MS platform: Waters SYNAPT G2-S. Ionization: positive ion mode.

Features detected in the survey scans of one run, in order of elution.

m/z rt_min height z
156.081 11.25 4.0e2 -
320.864 11.25 3.9e2 -
181.095 11.25 2.8e2 -
130.160 11.25 2.2e2 -
110.072 11.31 9.9e2 -
187.095 11.31 6.5e2 -
598.835 11.31 6.1e2 -
139.123 11.31 4.3e2 -
178.134 11.31 4.2e2 -
802.791 11.31 4.1e2 -
120.081 11.31 4.0e2 -
190.134 11.31 3.1e2 -
692.834 11.31 2.6e2 -
259.916 11.31 2.6e2 -
803.647 11.31 2.5e2 -
292.071 11.31 2.4e2 -
611.421 11.39 1.3e3 -
125.091 11.39 8.6e2 -
405.172 11.39 8.4e2 -
634.874 11.39 6.0e2 -
343.172 11.39 5.8e2 -
220.112 11.39 5.2e2 -
551.630 11.39 3.4e2 -
691.493 11.39 3.2e2 -
259.096 11.39 3.2e2 -
336.127 11.39 3.1e2 -
143.960 11.39 2.5e2 -
509.322 11.45 2.3e3 -
122.097 11.45 1.7e3 -
787.582 11.45 5.5e2 -
250.179 11.45 3.9e2 -
148.112 11.45 3.7e2 -
642.814 11.45 2.5e2 -
217.082 11.45 2.1e2 -
289.155 11.51 4.5e2 -
471.286 11.51 4.3e2 -
231.120 11.51 3.7e2 -
818.762 11.51 3.7e2 -
452.836 11.51 3.0e2 -
150.091 11.51 2.9e2 -
844.782 11.51 2.4e2 -
838.836 11.51 2.3e2 -
152.119 11.59 5.6e2 -
190.110 11.59 5.3e2 -
114.893 11.59 3.8e2 -
771.607 11.59 3.0e2 -
846.704 11.59 2.6e2 -
685.202 11.59 2.2e2 -
230.248 11.64 1.4e3 -
640.441 11.64 1.1e3 -
677.445 11.64 7.0e2 -
139.098 11.64 6.2e2 -
447.895 11.64 4.3e2 -
240.003 11.64 4.1e2 -
360.362 11.64 3.6e2 -
386.842 11.64 3.6e2 -
760.818 11.64 2.9e2 -
358.368 11.64 2.8e2 -
342.861 11.64 2.6e2 -
849.621 11.64 2.6e2 -
448.885 11.64 2.2e2 -
192.175 11.64 2.0e2 -
273.094 11.72 1.7e3 -
187.126 11.72 1.1e3 -
136.087 11.72 4.3e2 -
808.737 11.72 3.7e2 -
682.797 11.72 3.3e2 -
241.106 11.72 3.2e2 -
203.128 11.72 3.2e2 -
705.503 11.72 2.7e2 -
157.084 11.78 4.9e2 -
520.819 11.78 4.0e2 -
468.806 11.78 3.5e2 -
317.137 11.78 3.5e2 -
489.194 11.78 3.4e2 -
422.883 11.78 3.2e2 -
303.108 11.78 3.1e2 -
309.205 11.78 2.4e2 -
243.929 11.78 2.2e2 -
174.128 11.86 1.2e3 -
530.844 11.86 5.4e2 -
370.870 11.86 4.6e2 -
134.097 11.86 4.3e2 -
126.091 11.86 2.8e2 -
395.238 11.86 2.8e2 -
228.232 11.86 2.7e2 -
379.904 11.86 2.6e2 -
179.128 11.86 2.4e2 -
317.121 11.92 2.0e3 -
469.325 11.92 8.5e2 -
139.087 11.92 6.6e2 -
385.293 11.92 5.1e2 -
135.092 11.92 3.6e2 -
325.270 11.92 3.4e2 -
172.153 11.92 3.1e2 -
444.241 11.92 2.9e2 -
207.097 11.92 2.8e2 -
292.074 11.92 2.6e2 -
399.251 11.92 2.4e2 -
557.094 11.92 2.2e2 -
243.121 11.97 1.1e3 -
485.302 11.97 7.8e2 -
175.130 11.97 5.4e2 -
164.143 11.97 3.5e2 -
221.163 11.97 3.4e2 -
181.095 11.97 3.3e2 -
231.251 11.97 2.9e2 -
176.082 11.97 2.8e2 -
302.081 11.97 2.8e2 -
100.076 11.97 2.5e2 -
458.274 11.97 2.3e2 -
149.024 11.97 2.1e2 -
185.115 12.05 7.0e2 -
167.118 12.05 5.1e2 -
389.095 12.05 5.0e2 -
669.462 12.05 4.9e2 -
719.536 12.05 3.4e2 -
269.136 12.05 3.1e2 -
136.049 12.05 2.6e2 -
159.092 12.05 2.4e2 -
161.018 12.05 1.6e2 -
125.083 12.11 2.7e3 -
162.103 12.11 8.4e2 -
377.120 12.11 5.1e2 -
400.217 12.11 4.6e2 -
279.192 12.11 4.3e2 -
441.109 12.11 4.1e2 -
165.139 12.11 3.9e2 -
818.774 12.11 3.7e2 -
778.795 12.11 2.3e2 -
200.184 12.11 1.9e2 -
357.147 12.19 2.3e3 1
633.113 12.19 1.4e3 -
425.135 12.19 6.4e2 -
333.094 12.19 5.9e2 -
229.105 12.19 4.3e2 -
740.754 12.19 3.9e2 -
493.120 12.19 3.4e2 -
353.209 12.19 3.1e2 -
606.779 12.19 2.2e2 -
454.829 12.19 2.1e2 -
631.112 12.25 2.4e3 -
373.121 12.25 1.4e3 1
301.162 12.25 9.4e2 -
355.069 12.25 7.9e2 -
151.087 12.25 4.1e2 -
287.146 12.25 4.0e2 -
426.828 12.25 2.6e2 -
221.076 12.25 2.2e2 -
445.167 12.25 2.1e2 -
353.098 12.25 1.9e2 -
150.977 12.33 6.4e2 -
180.113 12.33 4.6e2 -
329.193 12.33 4.6e2 -
190.109 12.33 3.9e2 -
289.068 12.33 3.7e2 -
312.259 12.33 3.5e2 -
355.151 12.33 3.4e2 -
178.159 12.33 3.3e2 -
369.296 12.33 3.1e2 -
152.023 12.33 3.1e2 -
347.131 12.33 3.0e2 -
766.754 12.33 2.9e2 -
133.087 12.33 2.6e2 -
162.112 12.33 2.0e2 -
189.052 12.38 4.0e2 -
304.297 12.38 3.6e2 -
241.178 12.38 3.0e2 -
380.900 12.38 2.5e2 -
113.071 12.38 2.3e2 -
140.083 12.38 2.2e2 -
228.233 12.38 2.2e2 -
705.128 12.44 1.2e3 -
706.128 12.44 1.1e3 -
112.896 12.44 7.0e2 -
398.242 12.44 3.7e2 -
277.105 12.44 3.5e2 -
464.860 12.44 3.5e2 -
259.152 12.44 3.4e2 -
682.790 12.44 3.4e2 -
122.072 12.44 3.3e2 -
412.848 12.44 2.8e2 -
279.157 12.44 2.0e2 -
130.159 12.44 1.7e2 -
354.285 12.52 1.1e3 -
138.103 12.52 1.0e3 -
181.109 12.52 3.6e2 -
308.206 12.52 3.0e2 -
166.134 12.52 2.8e2 -
817.657 12.52 2.8e2 -
231.085 12.52 2.2e2 -
315.178 12.58 1.1e3 -
144.081 12.58 7.3e2 -
333.152 12.58 4.1e2 -
303.105 12.58 4.0e2 -
371.125 12.58 3.6e2 -
124.076 12.58 3.5e2 -
373.221 12.58 3.4e2 -
172.113 12.58 2.5e2 -
376.255 12.58 2.5e2 -
261.110 12.66 1.5e3 -
175.133 12.66 6.9e2 -
259.116 12.66 5.2e2 -
165.103 12.66 3.8e2 -
262.179 12.66 3.0e2 -
317.136 12.66 2.9e2 -
444.240 12.66 2.8e2 -
305.159 12.66 2.8e2 -
255.058 12.66 2.7e2 -
123.092 12.71 1.4e3 -
179.064 12.71 1.2e3 -
158.097 12.71 1.1e3 -
130.065 12.71 5.8e2 -
155.155 12.71 5.3e2 -
120.081 12.71 3.6e2 -
243.083 12.71 1.7e2 -
663.451 12.79 1.8e3 1
708.510 12.79 1.5e3 -
758.219 12.79 1.4e3 1
258.279 12.79 6.5e2 -
780.149 12.79 4.4e2 -
154.098 12.79 4.1e2 -
164.106 12.79 2.9e2 -
245.115 12.79 2.6e2 -
391.153 12.79 2.3e2 -
208.144 12.79 2.0e2 -
271.152 12.85 1.1e3 -
136.113 12.85 7.4e2 -
125.071 12.85 6.2e2 -
305.154 12.85 4.9e2 -
779.152 12.85 4.9e2 -
685.206 12.85 4.8e2 -
192.114 12.85 4.3e2 -
166.109 12.85 4.1e2 -
149.108 12.85 3.3e2 -
126.067 12.85 2.8e2 -
719.518 12.85 2.8e2 -
399.249 12.85 2.7e2 -
613.180 12.85 2.1e2 -
279.093 12.91 1.9e3 1
125.108 12.91 1.3e3 -
331.209 12.91 8.5e2 -
107.061 12.91 4.4e2 -
127.087 12.91 3.8e2 -
163.123 12.91 3.0e2 -
155.118 12.91 2.1e2 -
216.128 12.99 6.7e2 -
108.081 12.99 5.2e2 -
571.319 12.99 2.6e2 -
257.136 13.04 1.4e3 -
137.108 13.04 1.0e3 -
147.092 13.04 5.2e2 -
426.826 13.04 3.0e2 -
259.916 13.12 8.6e2 -
112.896 13.12 8.5e2 -
271.188 13.12 8.4e2 -
536.644 13.12 8.1e2 -
341.266 13.12 7.0e2 -
123.941 13.12 6.4e2 -
565.996 13.12 6.2e2 -
139.915 13.12 5.0e2 -
370.869 13.12 4.8e2 -
245.137 13.12 4.7e2 -
107.967 13.12 4.6e2 -
761.565 13.12 3.7e2 -
232.897 13.18 2.0e3 -
213.111 13.18 1.6e3 -
436.858 13.18 1.5e3 -
248.871 13.18 1.1e3 -
234.894 13.18 1.1e3 -
452.832 13.18 9.7e2 -
384.845 13.18 7.6e2 -
243.942 13.18 7.0e2 -
250.868 13.18 6.2e2 -
541.968 13.18 6.2e2 -
410.848 13.18 6.1e2 -
682.799 13.18 5.9e2 -
193.132 13.18 5.5e2 -
835.757 13.18 4.8e2 -
672.765 13.18 4.8e2 -
377.121 13.18 4.8e2 -
642.817 13.18 4.7e2 -
803.655 13.18 4.3e2 -
114.893 13.18 4.1e2 -
698.775 13.18 3.9e2 -
385.292 13.18 3.9e2 -
325.272 13.18 3.9e2 -
376.216 13.18 3.0e2 -
257.099 13.18 3.0e2 -
395.240 13.18 2.9e2 -
462.860 13.26 2.7e3 -
144.982 13.26 2.7e3 -
105.954 13.26 2.4e3 -
802.797 13.26 2.2e3 -
310.913 13.26 2.0e3 -
598.835 13.26 2.0e3 -
216.923 13.26 1.8e3 -
818.772 13.26 1.5e3 1
165.114 13.26 1.4e3 -
368.871 13.26 1.4e3 -
231.123 13.26 1.3e3 -
148.087 13.26 1.3e3 -
274.873 13.26 1.2e3 -
760.820 13.26 1.0e3 -
190.912 13.26 9.7e2 -
834.743 13.26 9.7e2 -
724.780 13.26 9.3e2 -
166.098 13.26 8.9e2 -
326.886 13.26 8.7e2 -
478.834 13.26 8.7e2 -
614.811 13.26 8.1e2 -
260.898 13.26 7.7e2 -
396.872 13.26 6.4e2 -
520.818 13.26 6.4e2 -
178.123 13.26 5.9e2 -
438.854 13.26 5.5e2 -
831.681 13.26 5.3e2 -
275.889 13.26 5.1e2 -
588.805 13.26 4.7e2 -
287.147 13.26 4.5e2 -
395.889 13.26 4.4e2 -
249.048 13.26 4.2e2 -
705.421 13.26 4.1e2 -
247.166 13.32 1.6e3 -
146.981 13.32 1.5e3 -
189.114 13.32 1.4e3 -
271.166 13.32 1.3e3 -
712.364 13.32 9.1e2 -
206.887 13.38 5.3e2 -
122.964 13.46 2.2e3 -
109.969 13.46 1.3e3 -
133.064 13.46 1.1e3 -
105.963 13.46 8.8e2 -
132.955 13.46 7.8e2 -
134.954 13.46 6.9e2 -
184.886 13.52 2.0e3 -
241.884 13.52 1.4e3 -
213.890 13.52 1.4e3 -
156.890 13.52 1.3e3 -
197.916 13.52 1.1e3 -
225.911 13.52 6.6e2 -
177.959 13.52 2.8e2 -
115.980 13.60 4.8e2 -
154.990 13.60 4.0e2 -
139.963 13.60 3.1e2 -
130.008 13.60 2.8e2 -
104.958 13.60 2.5e2 -
230.890 13.65 1.3e3 -
149.953 13.65 7.0e2 -
127.977 13.65 4.9e2 -
160.965 13.65 3.9e2 -
131.951 13.73 1.9e3 -
111.969 13.73 1.3e3 -
217.860 13.73 5.2e2 -
375.853 13.73 4.6e2 -
112.977 13.73 3.3e2 -
127.457 13.73 3.3e2 -
186.956 13.73 2.5e2 -
342.185 13.73 2.3e2 -
137.947 13.73 2.3e2 -
190.951 13.73 2.1e2 -
172.977 13.79 1.9e3 1
262.857 13.79 1.8e3 -
191.932 13.79 1.2e3 -
135.992 13.79 9.5e2 -
197.910 13.79 6.5e2 -
196.412 13.79 5.7e2 -
295.837 13.79 5.4e2 -
145.930 13.79 5.4e2 -
258.887 13.79 5.3e2 -
325.868 13.79 4.2e2 -
115.939 13.79 4.0e2 -
131.967 13.79 3.5e2 -
291.864 13.79 3.0e2 -
199.942 13.79 2.4e2 -
217.893 13.79 2.1e2 -
231.960 13.79 2.1e2 -
315.842 13.79 1.8e2 -
220.924 13.79 1.7e2 -
142.967 13.84 2.7e3 -
307.860 13.84 1.6e3 -
209.940 13.84 1.5e3 -
275.888 13.84 1.2e3 -
234.862 13.84 1.2e3 -
247.892 13.84 1.1e3 -
411.755 13.84 1.1e3 1
251.905 13.84 7.1e2 -
357.842 13.84 6.8e2 -
219.898 13.84 6.7e2 -
303.884 13.84 6.6e2 -
136.463 13.84 6.1e2 -
185.894 13.84 5.6e2 -
192.919 13.84 5.5e2 -
172.862 13.84 5.4e2 -
392.814 13.84 5.2e2 -
187.405 13.84 5.1e2 -
396.788 13.84 4.1e2 -
193.945 13.84 4.1e2 -
226.393 13.84 4.0e2 -
305.862 13.84 3.9e2 -
